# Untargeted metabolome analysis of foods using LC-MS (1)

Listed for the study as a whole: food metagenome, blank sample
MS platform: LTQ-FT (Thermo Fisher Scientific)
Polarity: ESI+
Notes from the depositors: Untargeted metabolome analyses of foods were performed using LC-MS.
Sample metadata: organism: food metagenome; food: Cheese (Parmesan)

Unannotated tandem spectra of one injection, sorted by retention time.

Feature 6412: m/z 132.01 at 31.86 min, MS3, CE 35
m/z, rel. int.
85.9333, 100

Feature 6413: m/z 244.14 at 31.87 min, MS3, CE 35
m/z, rel. int.
198.0629, 100
216.0675, 11

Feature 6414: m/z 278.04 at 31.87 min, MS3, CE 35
m/z, rel. int.
249.0948, 9
250.1494, 100

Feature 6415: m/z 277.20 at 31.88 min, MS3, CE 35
m/z, rel. int.
249.1898, 100

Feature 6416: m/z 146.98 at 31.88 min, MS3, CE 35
m/z, rel. int.
128.9948, 9
130.0374, 100

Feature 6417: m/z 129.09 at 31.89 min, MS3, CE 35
m/z, rel. int.
83.9065, 100
100.9897, 12

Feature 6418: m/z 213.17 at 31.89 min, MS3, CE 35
m/z, rel. int.
69.9708, 33
115.8833, 100

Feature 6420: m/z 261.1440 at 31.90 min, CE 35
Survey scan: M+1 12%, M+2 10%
m/z, rel. int.
85.9174, 15
131.9829, 100
198.1409, 5
243.0408, 11
244.0874, 39

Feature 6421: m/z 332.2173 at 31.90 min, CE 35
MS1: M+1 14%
m/z, rel. int.
129.0965, 30
130.0661, 23
146.9707, 100
157.9587, 5
196.2228, 6
201.0898, 14
296.3296, 14
314.2110, 29

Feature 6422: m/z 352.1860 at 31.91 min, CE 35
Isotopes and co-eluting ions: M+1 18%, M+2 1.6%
m/z, rel. int.
250.2418, 5
277.0680, 71
278.0686, 100

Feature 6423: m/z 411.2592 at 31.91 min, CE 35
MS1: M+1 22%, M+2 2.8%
m/z, rel. int.
213.0827, 100

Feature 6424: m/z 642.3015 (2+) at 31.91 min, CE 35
m/z, rel. int.
273.9525, 17
291.9849, 12
495.4207, 12
529.4857, 4
561.1697, 24
619.2833, 4
627.5035, 23
830.4802, 52
992.5593, 100

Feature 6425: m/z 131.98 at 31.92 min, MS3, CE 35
m/z, rel. int.
85.9643, 100

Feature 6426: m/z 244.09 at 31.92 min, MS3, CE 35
m/z, rel. int.
130.1079, 5
198.1380, 100
215.9646, 10

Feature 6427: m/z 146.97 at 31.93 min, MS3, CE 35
m/z, rel. int.
128.9482, 13
130.0731, 100

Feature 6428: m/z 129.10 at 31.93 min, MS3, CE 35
m/z, rel. int.
84.0050, 100
101.1588, 7
111.1834, 6

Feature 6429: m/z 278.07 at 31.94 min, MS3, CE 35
m/z, rel. int.
249.1937, 7
250.1157, 100

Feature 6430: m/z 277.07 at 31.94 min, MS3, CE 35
m/z, rel. int.
249.1977, 100

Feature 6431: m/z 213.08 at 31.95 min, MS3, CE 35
m/z, rel. int.
70.0107, 40
116.0153, 100

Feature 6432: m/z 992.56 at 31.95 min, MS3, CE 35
m/z, rel. int.
393.3766, 30
408.2839, 18
411.4489, 12
445.0215, 54
627.3790, 100
675.7433, 14
789.1633, 35
830.1329, 86
830.8551, 11
974.3926, 30

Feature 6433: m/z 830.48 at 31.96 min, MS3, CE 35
m/z, rel. int.
424.0167, 10
603.6389, 6
609.6389, 5
627.4880, 100
807.2834, 7

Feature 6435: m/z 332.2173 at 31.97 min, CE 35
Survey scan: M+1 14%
m/z, rel. int.
129.0092, 43
129.9772, 29
146.9978, 100
158.0286, 9
185.9411, 5
201.0948, 21
219.1681, 5
289.2912, 4
296.2206, 15
314.3068, 30

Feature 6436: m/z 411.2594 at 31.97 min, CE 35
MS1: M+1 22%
m/z, rel. int.
213.0877, 100

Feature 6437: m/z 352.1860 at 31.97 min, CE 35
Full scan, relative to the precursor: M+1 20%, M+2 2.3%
m/z, rel. int.
250.2789, 5
277.0646, 28
278.1422, 100

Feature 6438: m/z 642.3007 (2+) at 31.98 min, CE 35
m/z, rel. int.
261.4390, 5
274.0150, 5
291.8332, 9
292.5472, 5
325.1121, 4
343.3677, 5
354.2395, 4
361.3405, 13
379.3788, 5
380.3707, 5
382.2617, 5
400.2413, 6
561.0719, 24
561.8078, 6
563.5964, 5
581.6753, 7
608.6258, 4
624.5463, 14
627.6016, 16
830.4024, 30
916.0562, 18
992.5844, 100

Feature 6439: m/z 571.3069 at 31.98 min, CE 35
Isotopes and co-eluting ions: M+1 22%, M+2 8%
m/z, rel. int.
213.0802, 12
230.1589, 100
329.3826, 8
465.3328, 4
482.9003, 6
553.3166, 28

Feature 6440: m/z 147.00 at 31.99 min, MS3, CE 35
m/z, rel. int.
129.0120, 11
130.0334, 100

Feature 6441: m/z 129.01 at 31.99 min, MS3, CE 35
m/z, rel. int.
83.9373, 100
101.0387, 9

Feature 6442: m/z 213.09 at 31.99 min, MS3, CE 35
m/z, rel. int.
69.8717, 29
116.0259, 100

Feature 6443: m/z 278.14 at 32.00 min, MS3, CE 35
m/z, rel. int.
249.2301, 9
250.1131, 100
